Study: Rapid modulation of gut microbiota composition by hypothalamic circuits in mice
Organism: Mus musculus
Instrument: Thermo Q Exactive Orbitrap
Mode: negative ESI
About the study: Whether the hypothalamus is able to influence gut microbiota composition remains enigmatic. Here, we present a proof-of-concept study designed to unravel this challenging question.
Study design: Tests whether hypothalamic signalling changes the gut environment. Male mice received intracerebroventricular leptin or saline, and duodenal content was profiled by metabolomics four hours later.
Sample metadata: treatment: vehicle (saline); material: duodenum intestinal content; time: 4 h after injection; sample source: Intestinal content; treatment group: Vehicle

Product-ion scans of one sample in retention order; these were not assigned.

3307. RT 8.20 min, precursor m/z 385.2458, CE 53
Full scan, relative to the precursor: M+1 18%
91.993 / 95%, 116.073 / 83%, 171.152 / 55%, 242.306 / 50%, 247.727 / 46%, 385.247 / 100%

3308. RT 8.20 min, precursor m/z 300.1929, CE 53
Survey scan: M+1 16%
91.989 / 44%, 103.884 / 29%, 198.902 / 30%, 300.195 / 100%

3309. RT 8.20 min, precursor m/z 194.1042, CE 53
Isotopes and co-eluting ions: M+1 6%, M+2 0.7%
54.604 / 52%, 55.705 / 58%, 66.014 / 50%, 88.907 / 62%, 91.992 / 100%, 115.808 / 76%, 172.522 / 74%

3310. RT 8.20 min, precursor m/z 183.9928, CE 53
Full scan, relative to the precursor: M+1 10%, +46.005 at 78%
68.996 / 100%, 69.999 / 35%, 77.420 / 22%, 91.992 / 25%, 139.266 / 21%, 141.614 / 24%

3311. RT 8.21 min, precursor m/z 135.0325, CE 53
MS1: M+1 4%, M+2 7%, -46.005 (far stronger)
51.046 / 35%, 65.015 / 49%, 73.087 / 30%, 91.993 / 44%, 92.026 / 100%, 94.025 / 38%, 100.063 / 35%, 135.032 / 65%

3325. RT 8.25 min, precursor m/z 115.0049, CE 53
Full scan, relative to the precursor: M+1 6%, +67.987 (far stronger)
59.853 / 45%, 64.590 / 49%, 71.014 / 100%, 91.993 / 72%, 96.750 / 52%

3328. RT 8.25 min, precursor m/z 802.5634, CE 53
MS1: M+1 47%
78.959 / 100%, 91.987 / 7%, 91.993 / 31%, 210.023 / 7%, 255.233 / 14%, 256.237 / 8%, 279.234 / 22%, 280.237 / 13%, 587.505 / 6%, 743.549 / 23%

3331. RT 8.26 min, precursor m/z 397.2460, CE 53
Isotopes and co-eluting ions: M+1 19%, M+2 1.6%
64.925 / 19%, 81.877 / 19%, 192.102 / 25%, 397.246 / 100%

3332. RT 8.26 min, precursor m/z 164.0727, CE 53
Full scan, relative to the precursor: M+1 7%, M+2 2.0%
72.009 / 29%, 79.880 / 14%, 91.990 / 100%, 147.046 / 91%, 164.073 / 48%

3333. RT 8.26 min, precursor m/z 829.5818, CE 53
78.959 / 100%, 91.988 / 41%, 91.994 / 53%, 127.150 / 12%, 138.859 / 12%, 163.999 / 14%, 280.237 / 17%, 439.771 / 13%, 686.670 / 14%, 769.554 / 14%, 823.612 / 17%, 829.581 / 47%

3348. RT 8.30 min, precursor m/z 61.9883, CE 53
61.988 / 100%

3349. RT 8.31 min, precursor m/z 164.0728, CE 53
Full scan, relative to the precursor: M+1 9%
55.904 / 16%, 72.009 / 30%, 83.068 / 16%, 91.991 / 28%, 148.050 / 100%
